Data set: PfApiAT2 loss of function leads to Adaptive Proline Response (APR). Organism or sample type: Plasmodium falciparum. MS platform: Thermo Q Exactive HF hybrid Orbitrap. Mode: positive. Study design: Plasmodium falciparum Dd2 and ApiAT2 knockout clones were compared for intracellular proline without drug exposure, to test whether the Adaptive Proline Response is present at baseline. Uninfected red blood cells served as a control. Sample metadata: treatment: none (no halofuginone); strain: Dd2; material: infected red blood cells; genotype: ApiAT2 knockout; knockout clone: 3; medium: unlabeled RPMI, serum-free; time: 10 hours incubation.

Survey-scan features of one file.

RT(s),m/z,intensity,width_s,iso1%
788,186.213,5.8e5,7,-
789,125.986,1.0e6,6,-
789,141.958,7.4e5,10,-
789,187.218,2.8e5,2,-
789,158.154,4.9e5,153,12
789,149.023,4.4e5,171,-
789,124.087,4.1e5,21,-
792,216.096,3.0e5,25,-
792,72.081,1.1e6,4,-
792,112.112,8.4e5,4,-
792,187.218,2.7e5,6,-
793,186.213,6.2e5,11,-
794,118.065,7.0e5,2,-
795,118.086,1.3e6,6,-
795,84.960,4.6e5,16,-
795,124.087,3.2e5,2,-
796,72.081,9.0e5,2,-
796,102.128,9.9e5,2,-
796,112.112,8.0e5,2,-
796,186.214,6.7e5,10,-
796,214.079,5.1e5,70,-
797,160.023,4.4e5,331,-
797,141.958,7.8e5,11,-
797,124.087,3.5e5,9,-
798,118.065,7.3e5,3,-
798,112.112,8.3e5,4,-
799,72.081,1.1e6,5,-
799,186.213,5.7e5,7,-
800,188.228,6.8e5,166,-
800,279.685,2.1e6,9,-
800,125.986,1.1e6,8,-
801,118.086,1.1e6,1,-
801,187.219,2.8e5,6,-
801,280.187,7.5e5,9,-
802,214.100,5.2e5,152,-
802,112.112,7.9e5,4,-
802,141.958,7.7e5,2,-
802,199.188,4.2e5,334,-
803,102.128,1.0e6,5,-
803,72.081,9.4e5,3,-
803,186.214,5.8e5,7,-
804,118.086,1.1e6,3,-
804,141.958,8.1e5,1,-
804,187.218,2.7e5,3,-
805,216.095,2.9e5,16,-
805,125.986,1.0e6,14,-
805,141.000,2.5e6,290,-
805,102.128,1.3e6,1,-
805,72.081,1.0e6,9,-
805,118.065,8.4e5,7,-
805,84.960,4.4e5,24,-
805,124.087,3.2e5,2,-
807,102.128,1.0e6,1,-
807,118.086,1.1e6,3,-
807,131.162,6.9e5,35,-
809,112.112,7.8e5,9,-
809,118.065,7.6e5,4,-
809,217.107,5.5e5,162,-
809,114.092,3.8e5,44,-
809,124.087,3.1e5,6,-
809,116.071,2.6e5,45,-
809,102.128,1.1e6,2,-
809,279.158,2.8e5,26,-
809,296.045,2.7e5,60,-
811,131.162,6.8e5,13,-
811,186.230,6.5e5,69,-
812,215.089,3.7e5,110,-
812,187.219,2.8e5,4,-
814,102.128,1.0e6,5,-
814,114.092,3.7e5,3,-
814,72.081,8.3e5,1,-
814,187.219,2.7e5,5,-
814,83.060,3.2e5,5,-
815,72.081,8.4e5,2,-
817,186.214,5.7e5,10,-
817,202.216,2.4e6,331,-
817,118.065,7.4e5,85,-
817,186.214,6.3e5,12,-
817,72.081,7.8e5,1,-
818,124.087,3.3e5,12,-
819,72.081,7.8e5,2,-
820,102.128,1.0e6,6,-
820,125.986,9.4e5,6,-
820,141.958,8.5e5,2,-
820,130.142,2.8e5,13,-
820,75.100,6.2e5,10,-
823,118.086,1.1e6,4,-
824,83.060,3.1e5,21,-
824,186.214,5.7e5,6,-
825,187.218,2.6e5,2,-
826,72.081,8.3e5,3,-
826,131.162,6.1e5,6,-
826,216.096,3.2e5,24,-
826,186.214,5.5e5,8,-
826,118.086,9.9e5,1,-
827,124.087,2.8e5,3,-
828,102.128,1.0e6,4,-
828,125.986,9.7e5,1,-
828,72.081,8.4e5,1,-
828,114.092,4.2e5,24,-
828,163.133,2.0e6,5,-
828,131.162,6.1e5,8,-
828,124.087,2.8e5,10,-
829,187.218,2.8e5,2,-
829,72.081,7.4e5,4,-
830,104.107,3.5e5,1,-
830,112.112,5.4e5,4,-
831,203.223,1.3e6,72,-
831,186.213,6.0e5,7,-
831,186.214,5.3e5,8,-
831,214.079,4.2e5,39,-
832,102.128,8.8e5,6,-
834,688.547,3.2e5,3,-
835,799.368,3.8e5,1,-
835,759.398,2.6e5,2,-
837,214.081,3.8e5,16,-
837,721.048,2.9e5,2,-
837,688.409,3.2e5,1,-
838,722.380,2.9e5,2,-
839,798.209,2.8e5,2,-
840,758.448,3.7e5,2,-
840,759.448,2.9e5,3,-
840,798.369,5.5e5,1,-
840,723.189,3.2e5,2,-
840,689.635,2.6e5,3,-
840,754.298,2.6e5,2,-
840,759.499,3.3e5,8,-
841,796.315,2.9e5,2,-
841,722.428,3.0e5,4,-
841,756.397,5.8e5,3,-
841,688.365,5.5e5,1,-
841,794.892,3.5e5,1,-
841,689.499,2.6e5,5,-
842,688.455,8.4e5,2,-
842,758.599,3.6e5,2,56
842,722.190,4.9e5,2,90
842,796.735,3.7e5,2,-
842,721.666,3.7e5,3,-
842,688.272,2.9e5,1,-
842,796.840,9.1e5,2,-
842,758.548,5.6e5,1,51
842,796.786,3.6e5,1,-
842,794.788,3.3e5,2,-
842,758.748,2.7e5,5,-
843,796.155,3.3e5,1,-
843,793.997,3.0e5,3,-
843,756.598,2.8e5,5,-
843,797.421,6.3e5,5,-
843,798.314,4.2e5,3,-
843,721.619,3.4e5,2,-
843,759.348,3.2e5,4,-
843,794.047,3.1e5,3,-
843,798.631,2.9e5,1,-
843,720.619,2.9e5,5,-
844,721.285,2.0e6,4,-
844,796.998,1.9e6,11,15
844,688.636,7.3e5,5,-
844,798.367,4.7e5,2,-
844,756.645,3.7e5,2,-
844,794.997,2.6e5,6,-
844,757.048,7.8e5,10,137
844,756.448,7.7e5,2,-
844,658.655,5.7e5,2,-
844,754.995,3.0e5,1,-
844,794.156,2.8e5,2,-
844,799.838,2.8e5,2,-
844,798.525,2.6e5,2,-
844,757.398,1.7e6,11,-
844,721.190,1.3e6,12,-
844,721.142,1.2e6,8,99
844,688.318,5.2e5,2,-
844,720.475,2.8e5,2,-
844,721.047,5.6e5,5,-
844,658.436,3.4e5,1,-
844,794.943,3.0e5,2,55
844,759.647,2.6e5,3,-
845,721.237,1.7e6,11,26
845,757.648,5.7e5,2,-
845,758.297,4.6e5,1,-
845,721.000,4.4e5,4,-
845,756.997,4.1e5,4,-
845,799.154,3.1e5,7,-
845,797.104,2.1e6,5,-
845,796.945,1.7e6,8,-
845,757.699,4.1e5,1,76
845,719.141,3.3e5,4,-
845,759.398,2.6e5,6,-
846,797.262,1.4e6,10,-
846,722.143,3.3e5,4,-
846,754.845,3.0e5,3,-
846,689.590,2.7e5,2,-
846,798.420,5.7e5,2,-
846,688.365,5.1e5,7,65
846,721.667,3.4e5,3,-
846,796.209,3.4e5,2,-
846,658.522,3.3e5,2,-
846,794.629,2.7e5,2,-
846,758.249,4.8e5,2,-
846,758.648,3.2e5,4,-
846,687.681,3.1e5,3,-
846,794.210,2.8e5,4,-
846,754.548,2.8e5,2,129
846,658.913,2.6e5,4,-
846,797.209,1.7e6,9,-
846,721.381,1.3e6,11,-
846,721.429,1.1e6,8,-
846,688.500,9.5e5,5,-
847,757.148,1.8e6,9,15
847,796.841,8.8e5,2,-
847,798.261,5.6e5,4,61
847,721.571,5.5e5,2,-
847,756.546,5.4e5,3,-
847,796.789,4.4e5,4,-
847,756.498,4.2e5,4,-
847,795.785,3.2e5,2,-
847,720.381,3.1e5,2,-
847,796.154,3.1e5,3,-
847,799.312,2.9e5,2,-
847,755.146,2.7e5,7,-
847,759.296,2.7e5,3,-
847,797.578,2.6e5,2,-
847,797.156,2.3e6,9,32
847,757.449,1.9e6,7,-
847,721.333,1.8e6,4,-
847,721.524,6.7e5,1,-
847,794.574,4.3e5,3,-
847,722.286,4.2e5,2,-
847,796.316,3.4e5,5,-
847,722.475,3.3e5,4,-
847,799.575,3.1e5,5,-
847,718.617,2.8e5,3,76
847,798.473,2.7e5,2,-
847,757.098,1.2e6,3,14
847,719.191,3.6e5,3,-
847,723.380,3.3e5,2,-
847,799.472,3.1e5,5,-
847,687.818,3.1e5,2,-
847,720.950,2.7e5,3,-
847,797.051,2.6e6,12,14
847,796.262,6.1e5,3,-
847,720.568,5.1e5,2,-
847,720.475,3.5e5,2,-
847,722.187,3.3e5,3,-
847,798.579,3.2e5,4,-
847,795.468,3.1e5,2,-
848,796.893,1.2e6,10,-
848,797.366,1.0e6,4,-
848,721.476,8.4e5,5,-
848,688.682,8.2e5,6,-
848,799.630,3.4e5,1,-
848,688.818,3.2e5,5,-
848,797.314,1.4e6,5,-
848,722.332,6.5e5,2,-
848,722.429,3.9e5,3,-
848,757.751,3.8e5,4,-
848,722.236,3.6e5,2,-
848,756.597,3.3e5,6,-
848,720.523,2.8e5,11,76
848,757.198,1.8e6,12,-
848,798.103,4.2e5,1,-
848,756.401,3.7e5,2,56
848,758.897,2.6e5,2,61
848,760.247,2.8e5,4,-
849,757.348,2.6e6,13,22
849,757.599,8.0e5,6,-
849,720.431,3.6e5,2,-
849,658.783,3.2e5,4,-
849,799.207,2.9e5,3,-
849,753.694,2.8e5,4,-
849,757.499,1.5e6,8,-
849,721.095,7.7e5,2,-
849,756.697,2.6e5,2,-
849,755.846,2.6e5,3,-
849,688.591,9.8e5,7,-
849,797.525,4.3e5,4,-
849,799.367,3.5e5,3,-
849,793.264,3.3e5,2,-
849,723.330,2.6e5,2,-
850,688.728,5.9e5,7,-
850,658.610,5.8e5,4,-
850,758.548,4.7e5,7,-
850,720.573,3.1e5,2,-
850,721.619,5.2e5,4,-
850,688.774,4.3e5,2,-
850,754.996,3.2e5,2,62
850,688.545,1.2e6,11,-
850,722.380,5.4e5,2,42
850,796.525,2.9e5,5,-
850,756.998,5.0e5,2,40
850,758.449,4.6e5,3,-
851,658.697,4.3e5,3,-
851,723.712,3.2e5,3,-
851,688.317,3.1e5,11,-
851,688.409,6.4e5,3,-
851,720.426,3.0e5,1,-
851,755.097,2.9e5,6,-
851,719.234,2.6e5,4,-
851,757.599,5.6e5,1,-
851,798.472,4.5e5,3,-
851,796.367,4.2e5,1,-
851,759.344,3.9e5,2,62
851,760.645,2.9e5,2,-
851,799.839,2.7e5,2,-
851,799.153,2.7e5,4,-
851,758.499,4.6e5,3,-
851,689.589,4.4e5,2,-
851,798.418,3.8e5,4,-
851,688.270,2.6e5,3,-
852,758.298,5.7e5,4,-
852,756.297,5.5e5,2,-
852,721.477,7.1e5,2,-
852,658.827,2.7e5,4,-
852,658.654,2.6e5,4,-
852,658.566,4.2e5,3,53
852,798.104,3.5e5,3,-
852,658.523,3.0e5,2,-
852,658.480,3.0e5,4,-
852,689.681,2.8e5,3,-
852,793.944,2.7e5,5,-
852,793.311,2.6e5,2,-
853,658.740,5.4e5,1,-
853,688.728,4.5e5,3,-
853,797.473,4.2e5,3,-
853,758.198,4.2e5,2,-
853,796.052,3.6e5,4,-
853,756.349,3.4e5,2,-
853,689.452,3.2e5,3,-
853,754.898,2.8e5,5,-
853,722.666,2.8e5,2,-
853,720.475,2.8e5,8,-
853,723.138,2.6e5,1,-
853,796.365,5.2e5,1,-
853,799.526,2.6e5,2,-
853,794.736,3.8e5,3,-
853,756.396,3.4e5,2,50
854,689.636,3.2e5,4,-
854,758.398,4.5e5,4,-
854,722.142,3.7e5,2,-
854,759.497,2.7e5,3,-
854,795.261,2.6e5,2,-
854,757.799,2.6e5,3,-
854,798.315,5.9e5,4,-
854,796.104,3.4e5,5,-
855,798.263,5.1e5,3,-
855,798.366,3.5e5,6,-
855,722.522,2.8e5,1,-
855,798.209,4.5e5,3,-
855,794.631,2.8e5,3,-
856,757.600,5.6e5,1,-
856,689.544,2.8e5,2,-
856,720.287,2.7e5,5,-
856,186.213,2.6e5,5,-
857,722.189,3.2e5,4,-
857,721.048,4.7e5,2,-
857,688.590,4.0e5,2,-
857,658.740,2.8e5,2,-
857,758.448,4.2e5,2,-
857,722.477,2.6e5,4,-
857,688.362,2.6e5,6,-
858,797.946,5.3e5,2,-
858,798.577,2.9e5,2,-
858,796.210,2.7e5,2,-
858,797.997,2.7e5,2,-
858,720.617,2.7e5,1,-
858,722.332,3.8e5,1,-
860,758.399,3.8e5,1,-
860,757.050,4.3e5,1,43
860,688.499,2.9e5,3,-
860,722.428,2.6e5,3,-
860,688.727,3.0e5,1,-
860,756.999,3.0e5,2,-
860,759.349,2.9e5,3,-
861,141.958,1.0e6,43,-
861,722.238,2.7e5,3,-
861,722.189,3.0e5,4,-
862,688.454,4.2e5,1,-
862,797.788,2.9e5,2,-
862,721.574,3.0e5,2,-
863,758.347,4.5e5,3,-
863,688.636,3.7e5,2,-
863,758.250,3.2e5,4,-
863,186.213,3.3e5,9,-
863,757.498,4.6e5,2,-
863,688.773,2.6e5,4,-
864,758.499,3.7e5,3,-
865,721.334,3.4e5,6,-
865,688.591,3.3e5,2,-
865,757.047,3.7e5,3,-
865,757.098,3.4e5,1,-
866,757.148,5.2e5,5,-
866,757.501,3.6e5,2,-
866,797.316,4.3e5,2,-
867,757.298,5.4e5,3,-
867,721.097,2.7e5,2,-
867,688.545,2.9e5,4,-
867,214.079,4.3e5,19,-
868,186.213,3.6e5,13,-
868,721.143,3.7e5,2,45
869,72.081,2.9e5,6,-
869,797.420,2.6e5,2,-
